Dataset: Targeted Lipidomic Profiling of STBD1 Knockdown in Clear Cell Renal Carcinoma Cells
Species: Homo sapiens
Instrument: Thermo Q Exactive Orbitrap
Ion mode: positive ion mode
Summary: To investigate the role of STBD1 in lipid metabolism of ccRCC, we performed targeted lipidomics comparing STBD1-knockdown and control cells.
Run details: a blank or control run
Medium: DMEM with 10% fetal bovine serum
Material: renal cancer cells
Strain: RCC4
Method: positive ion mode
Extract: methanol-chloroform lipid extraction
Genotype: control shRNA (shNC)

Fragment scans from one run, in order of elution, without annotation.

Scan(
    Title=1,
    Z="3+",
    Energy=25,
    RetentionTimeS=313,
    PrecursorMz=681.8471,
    masses=[77.218, 87.045, 99.081, 101.097, 108.086, 115.076, 117.091, 157.122, 166.128, 175.133, 195.149, 215.165, 233.175, 1833.094],
    heights=[12.82, 24.60, 24.04, 21.92, 21.85, 53.12, 100.00, 22.68, 16.60, 63.09, 16.30, 16.25, 30.88, 14.97]
)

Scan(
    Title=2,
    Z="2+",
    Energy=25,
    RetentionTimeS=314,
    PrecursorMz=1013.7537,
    masses=[81.070, 87.045, 97.481, 99.081, 101.097, 108.086, 115.076, 117.091, 137.107, 157.123, 175.133, 233.174, 382.803, 1264.697],
    heights=[9.55, 23.36, 15.22, 26.81, 16.96, 20.80, 33.79, 100.00, 10.45, 15.97, 43.73, 28.44, 9.52, 9.56]
)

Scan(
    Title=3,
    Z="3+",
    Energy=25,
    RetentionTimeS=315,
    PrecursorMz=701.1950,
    masses=[87.045, 97.482, 115.076, 117.092, 159.483, 175.133, 233.175, 275.969, 361.752, 574.321, 764.162, 1167.463, 1791.235, 2011.419],
    heights=[32.15, 100.00, 34.57, 84.33, 30.03, 69.19, 34.01, 31.79, 30.62, 31.71, 33.40, 35.50, 36.45, 36.45]
)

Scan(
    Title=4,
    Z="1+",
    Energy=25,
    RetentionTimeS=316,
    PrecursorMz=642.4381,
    masses=[81.309, 95.511, 97.482, 119.086, 180.420, 248.258],
    heights=[11.34, 10.22, 23.03, 100.00, 13.70, 14.25]
)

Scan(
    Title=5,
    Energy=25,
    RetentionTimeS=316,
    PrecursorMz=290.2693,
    masses=[242.250, 254.972, 290.268],
    heights=[8.53, 4.37, 100.00]
)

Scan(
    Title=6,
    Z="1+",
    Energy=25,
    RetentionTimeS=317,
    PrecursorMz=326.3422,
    masses=[133.085, 196.005, 240.236, 326.342],
    heights=[13.16, 13.00, 13.56, 100.00]
)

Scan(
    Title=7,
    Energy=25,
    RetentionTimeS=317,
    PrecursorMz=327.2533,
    masses=[89.060, 95.086, 109.102, 127.112, 133.086, 136.183, 195.766, 271.227, 327.252],
    heights=[55.62, 33.72, 38.18, 45.09, 29.64, 23.85, 22.83, 31.71, 100.00]
)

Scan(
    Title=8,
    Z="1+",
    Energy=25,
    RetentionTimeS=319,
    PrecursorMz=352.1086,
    masses=[102.128, 152.863, 285.725],
    heights=[100.00, 7.68, 7.41]
)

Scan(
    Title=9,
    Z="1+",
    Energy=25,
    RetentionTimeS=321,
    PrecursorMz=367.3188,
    masses=[78.249, 87.805, 97.483, 143.063, 182.631, 201.023, 321.586, 367.319],
    heights=[13.59, 14.26, 24.55, 13.16, 13.02, 13.87, 14.37, 100.00]
)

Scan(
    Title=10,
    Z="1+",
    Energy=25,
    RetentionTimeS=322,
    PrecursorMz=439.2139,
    masses=[88.113, 102.128, 279.203],
    heights=[36.89, 100.00, 10.10]
)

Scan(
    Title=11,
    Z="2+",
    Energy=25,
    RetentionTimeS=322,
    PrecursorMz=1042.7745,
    masses=[87.045, 97.479, 97.486, 99.081, 108.086, 115.076, 117.091, 146.933, 175.133, 233.175, 291.217, 370.959, 594.853, 700.580],
    heights=[25.76, 41.26, 30.64, 25.17, 21.77, 37.11, 100.00, 16.03, 43.90, 43.63, 18.95, 15.65, 15.05, 15.31]
)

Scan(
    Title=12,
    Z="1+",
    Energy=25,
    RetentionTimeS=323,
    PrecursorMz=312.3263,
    masses=[105.091, 151.132, 244.871, 266.860, 287.951, 312.326],
    heights=[5.58, 4.08, 7.08, 4.90, 5.30, 100.00]
)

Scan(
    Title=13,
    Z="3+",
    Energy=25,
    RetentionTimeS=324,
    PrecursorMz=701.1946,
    masses=[87.045, 97.065, 97.479, 97.484, 99.081, 101.096, 108.086, 115.076, 117.091, 157.122, 175.133, 233.174, 1710.833, 1913.983],
    heights=[45.07, 15.56, 15.67, 23.55, 25.42, 15.95, 31.81, 40.45, 100.00, 22.58, 68.90, 29.52, 18.12, 17.64]
)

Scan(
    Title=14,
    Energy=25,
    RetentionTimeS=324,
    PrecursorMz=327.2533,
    masses=[78.986, 89.060, 127.112, 151.111, 246.184, 327.252],
    heights=[43.43, 73.88, 40.80, 45.29, 41.36, 100.00]
)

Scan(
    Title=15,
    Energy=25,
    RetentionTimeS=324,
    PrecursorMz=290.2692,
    masses=[159.925, 242.248, 290.268],
    heights=[5.17, 8.75, 100.00]
)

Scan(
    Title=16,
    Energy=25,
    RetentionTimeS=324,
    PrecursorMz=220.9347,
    masses=[90.977, 203.181],
    heights=[100.00, 6.49]
)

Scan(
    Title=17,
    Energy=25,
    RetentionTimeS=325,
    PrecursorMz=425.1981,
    masses=[88.113, 90.977, 109.881, 220.933],
    heights=[100.00, 91.06, 39.26, 40.62]
)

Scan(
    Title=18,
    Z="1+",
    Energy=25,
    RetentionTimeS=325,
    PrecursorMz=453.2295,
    masses=[102.128],
    heights=[100.00]
)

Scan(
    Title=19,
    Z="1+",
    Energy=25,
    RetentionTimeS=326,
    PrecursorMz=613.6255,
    masses=[83.904, 256.264, 284.294, 312.327, 340.359, 613.622],
    heights=[11.40, 25.63, 28.03, 26.00, 22.80, 100.00]
)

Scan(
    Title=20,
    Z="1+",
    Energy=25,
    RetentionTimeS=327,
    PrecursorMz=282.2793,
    masses=[95.086, 97.102, 214.007, 265.254, 282.278],
    heights=[18.95, 19.23, 31.35, 16.16, 100.00]
)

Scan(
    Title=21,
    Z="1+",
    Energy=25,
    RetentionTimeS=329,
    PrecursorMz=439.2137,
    masses=[88.113, 102.128, 295.889, 310.958],
    heights=[40.41, 100.00, 8.87, 8.78]
)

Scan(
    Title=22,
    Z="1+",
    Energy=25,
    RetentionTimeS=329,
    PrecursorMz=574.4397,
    masses=[88.113, 144.943, 173.948, 336.369],
    heights=[100.00, 5.64, 6.39, 6.08]
)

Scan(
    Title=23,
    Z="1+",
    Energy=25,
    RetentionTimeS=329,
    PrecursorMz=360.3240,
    masses=[108.933, 127.016, 257.999, 360.322],
    heights=[19.63, 18.12, 20.75, 100.00]
)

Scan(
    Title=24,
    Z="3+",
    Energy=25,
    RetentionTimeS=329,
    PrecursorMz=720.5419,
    masses=[97.479, 97.484, 108.086, 115.075, 116.101, 117.091, 162.305, 175.133, 233.174, 578.389, 603.062, 886.506, 1652.960, 2099.236],
    heights=[31.79, 36.18, 41.24, 34.69, 28.96, 100.00, 27.12, 79.30, 62.11, 32.79, 31.52, 28.49, 36.43, 35.42]
)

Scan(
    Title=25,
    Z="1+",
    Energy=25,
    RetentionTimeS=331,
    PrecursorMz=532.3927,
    masses=[213.258, 237.766, 375.208, 431.270, 438.915, 487.332],
    heights=[36.47, 29.54, 100.00, 98.10, 32.64, 79.98]
)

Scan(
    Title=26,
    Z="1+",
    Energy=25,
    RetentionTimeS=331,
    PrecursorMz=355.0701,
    masses=[90.977, 91.058, 97.102, 261.873, 285.010, 355.070],
    heights=[12.43, 72.02, 11.60, 10.16, 100.00, 84.91]
)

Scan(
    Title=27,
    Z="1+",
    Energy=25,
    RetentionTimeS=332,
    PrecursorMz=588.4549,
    masses=[102.128, 284.294],
    heights=[100.00, 4.28]
)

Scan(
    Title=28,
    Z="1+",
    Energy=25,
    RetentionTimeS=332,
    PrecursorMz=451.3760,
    masses=[97.480, 97.485, 100.737, 216.412, 219.996, 304.550, 451.377],
    heights=[8.51, 7.27, 4.50, 4.17, 4.60, 4.82, 100.00]
)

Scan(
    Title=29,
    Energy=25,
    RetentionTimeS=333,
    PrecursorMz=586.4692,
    masses=[284.295, 284.326, 586.469],
    heights=[54.59, 3.22, 100.00]
)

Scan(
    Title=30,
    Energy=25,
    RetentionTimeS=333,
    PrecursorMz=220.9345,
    masses=[90.977, 95.086, 97.480],
    heights=[100.00, 5.03, 4.34]
)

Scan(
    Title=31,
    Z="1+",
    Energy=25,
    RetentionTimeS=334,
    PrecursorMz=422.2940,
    masses=[363.781, 376.287, 394.299, 422.290],
    heights=[9.68, 39.62, 100.00, 60.64]
)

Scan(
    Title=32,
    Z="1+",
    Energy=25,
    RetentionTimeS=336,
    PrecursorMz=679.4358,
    masses=[81.051, 94.889, 135.006, 145.007, 160.043, 176.071, 217.064, 220.042, 331.920, 335.107, 429.685, 502.389, 653.911],
    heights=[22.17, 22.68, 23.99, 23.72, 82.76, 26.32, 100.00, 39.48, 25.90, 85.84, 29.74, 42.36, 25.15]
)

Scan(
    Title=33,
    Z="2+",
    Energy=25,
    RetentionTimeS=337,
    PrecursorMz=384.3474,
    masses=[78.679, 80.393, 97.482, 104.076, 108.856, 122.610, 123.101, 124.274, 212.292, 316.871, 321.312, 338.341, 751.385],
    heights=[37.57, 41.96, 100.00, 40.17, 37.83, 50.32, 37.59, 42.63, 39.56, 83.63, 50.43, 91.56, 50.06]
)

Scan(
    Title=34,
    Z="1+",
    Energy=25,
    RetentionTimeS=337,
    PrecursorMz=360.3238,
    masses=[89.873, 276.166, 309.083, 360.323],
    heights=[30.74, 28.54, 29.93, 100.00]
)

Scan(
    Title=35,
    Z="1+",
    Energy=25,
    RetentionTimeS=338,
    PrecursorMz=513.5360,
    masses=[256.264, 284.295, 513.536],
    heights=[100.00, 94.92, 30.86]
)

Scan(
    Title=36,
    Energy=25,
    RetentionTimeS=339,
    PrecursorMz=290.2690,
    masses=[77.885, 90.977, 91.981, 132.092, 152.822, 172.063, 242.248, 274.090, 290.267],
    heights=[4.24, 8.31, 4.60, 4.10, 4.13, 4.06, 18.54, 4.36, 100.00]
)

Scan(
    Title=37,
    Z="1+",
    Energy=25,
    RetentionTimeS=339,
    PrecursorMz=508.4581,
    masses=[89.060, 107.982, 133.086, 162.044],
    heights=[100.00, 28.32, 83.15, 34.72]
)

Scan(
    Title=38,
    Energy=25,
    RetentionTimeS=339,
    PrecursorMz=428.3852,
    masses=[75.876, 158.926, 260.326, 265.789],
    heights=[95.61, 89.21, 100.00, 91.50]
)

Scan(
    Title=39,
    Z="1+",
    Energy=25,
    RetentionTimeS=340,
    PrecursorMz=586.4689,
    masses=[259.076, 284.295, 401.756, 534.121, 586.469],
    heights=[3.25, 51.46, 3.46, 3.42, 100.00]
)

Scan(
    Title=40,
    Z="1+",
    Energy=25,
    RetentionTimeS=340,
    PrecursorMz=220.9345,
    masses=[81.071, 90.977, 101.059],
    heights=[5.04, 100.00, 4.07]
)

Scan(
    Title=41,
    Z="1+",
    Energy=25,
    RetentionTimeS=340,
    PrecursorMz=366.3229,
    masses=[108.940, 125.037, 167.148, 321.144, 366.323],
    heights=[4.39, 5.36, 4.87, 5.09, 100.00]
)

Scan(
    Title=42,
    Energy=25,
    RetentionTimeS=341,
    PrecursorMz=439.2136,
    masses=[88.113, 97.482, 102.128, 115.774, 147.222, 188.533, 355.974],
    heights=[57.71, 32.93, 100.00, 11.20, 12.09, 11.76, 11.15]
)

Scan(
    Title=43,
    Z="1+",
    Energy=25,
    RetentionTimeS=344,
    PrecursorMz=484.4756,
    masses=[111.130, 208.897, 255.232, 256.264, 484.473],
    heights=[3.68, 4.52, 33.42, 45.31, 100.00]
)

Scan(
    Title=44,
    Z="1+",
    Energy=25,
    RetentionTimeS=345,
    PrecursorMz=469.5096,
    masses=[97.862, 120.923, 139.997, 212.238, 230.248, 240.269, 256.264, 258.279, 284.294, 303.300, 310.019, 460.287, 469.509],
    heights=[11.58, 11.20, 11.18, 27.27, 24.12, 36.23, 88.28, 25.81, 72.17, 10.42, 11.92, 13.20, 100.00]
)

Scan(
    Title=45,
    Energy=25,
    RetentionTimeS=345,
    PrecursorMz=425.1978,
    masses=[88.113, 90.977, 91.065, 115.943, 157.002, 220.935, 320.931],
    heights=[93.31, 81.35, 33.35, 41.24, 35.18, 100.00, 35.47]
)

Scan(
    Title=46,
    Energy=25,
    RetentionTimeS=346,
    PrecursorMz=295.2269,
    masses=[90.977, 164.920, 204.773, 235.210, 253.083, 266.892, 277.215, 295.225],
    heights=[44.29, 46.51, 34.81, 40.11, 30.37, 100.00, 66.85, 52.25]
)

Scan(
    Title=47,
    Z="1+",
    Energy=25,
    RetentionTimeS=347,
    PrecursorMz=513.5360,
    masses=[78.057, 185.794, 228.232, 256.263, 284.295, 312.326, 513.536],
    heights=[4.04, 4.24, 40.70, 100.00, 87.79, 29.54, 54.59]
)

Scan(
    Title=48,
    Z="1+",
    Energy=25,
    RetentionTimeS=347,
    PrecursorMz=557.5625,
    masses=[78.874, 89.060, 204.032, 256.263, 284.296, 312.325, 406.819, 437.153],
    heights=[11.82, 24.16, 14.29, 100.00, 51.27, 94.97, 14.65, 14.00]
)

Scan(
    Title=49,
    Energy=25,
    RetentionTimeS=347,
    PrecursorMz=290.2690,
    masses=[242.248, 290.268],
    heights=[9.64, 100.00]
)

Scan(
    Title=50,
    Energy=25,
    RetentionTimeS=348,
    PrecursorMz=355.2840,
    masses=[91.838, 95.086, 96.788, 112.574, 355.282],
    heights=[20.12, 30.15, 19.89, 21.01, 100.00]
)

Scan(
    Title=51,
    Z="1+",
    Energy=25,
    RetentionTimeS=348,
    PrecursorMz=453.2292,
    masses=[97.481, 102.128],
    heights=[15.77, 100.00]
)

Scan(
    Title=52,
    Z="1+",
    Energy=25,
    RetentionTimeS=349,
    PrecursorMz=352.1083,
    masses=[102.128, 124.987, 304.225],
    heights=[100.00, 5.99, 7.32]
)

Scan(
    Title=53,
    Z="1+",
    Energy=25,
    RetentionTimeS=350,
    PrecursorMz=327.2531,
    masses=[89.060, 127.112, 133.086, 140.898, 327.252],
    heights=[97.41, 74.02, 87.60, 45.26, 100.00]
)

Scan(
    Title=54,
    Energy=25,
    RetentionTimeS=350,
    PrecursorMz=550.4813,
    masses=[165.014, 173.064, 244.228, 332.404, 341.842, 550.480],
    heights=[7.54, 5.96, 40.38, 6.72, 7.20, 100.00]
)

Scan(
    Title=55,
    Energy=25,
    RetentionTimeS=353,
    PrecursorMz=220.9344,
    masses=[90.977, 97.480, 97.485, 157.725],
    heights=[100.00, 9.33, 9.43, 9.84]
)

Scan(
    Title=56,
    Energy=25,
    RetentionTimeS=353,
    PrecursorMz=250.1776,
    masses=[85.866, 94.935, 250.179],
    heights=[9.28, 8.79, 100.00]
)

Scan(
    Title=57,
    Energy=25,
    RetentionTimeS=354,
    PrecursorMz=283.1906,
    masses=[89.060, 95.086, 102.116, 133.086, 265.216],
    heights=[100.00, 53.91, 32.28, 53.61, 65.04]
)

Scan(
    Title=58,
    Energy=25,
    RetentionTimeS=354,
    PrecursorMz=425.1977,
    masses=[88.113, 90.977, 102.128, 220.934, 288.921, 328.945],
    heights=[100.00, 38.23, 37.76, 76.60, 59.00, 33.82]
)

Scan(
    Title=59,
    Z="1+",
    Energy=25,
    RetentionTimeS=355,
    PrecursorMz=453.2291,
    masses=[102.128],
    heights=[100.00]
)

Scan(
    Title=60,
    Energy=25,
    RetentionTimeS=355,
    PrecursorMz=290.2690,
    masses=[75.999, 90.977, 98.898, 207.951, 215.156, 242.248, 290.268],
    heights=[5.50, 6.07, 4.86, 6.11, 5.54, 16.33, 100.00]
)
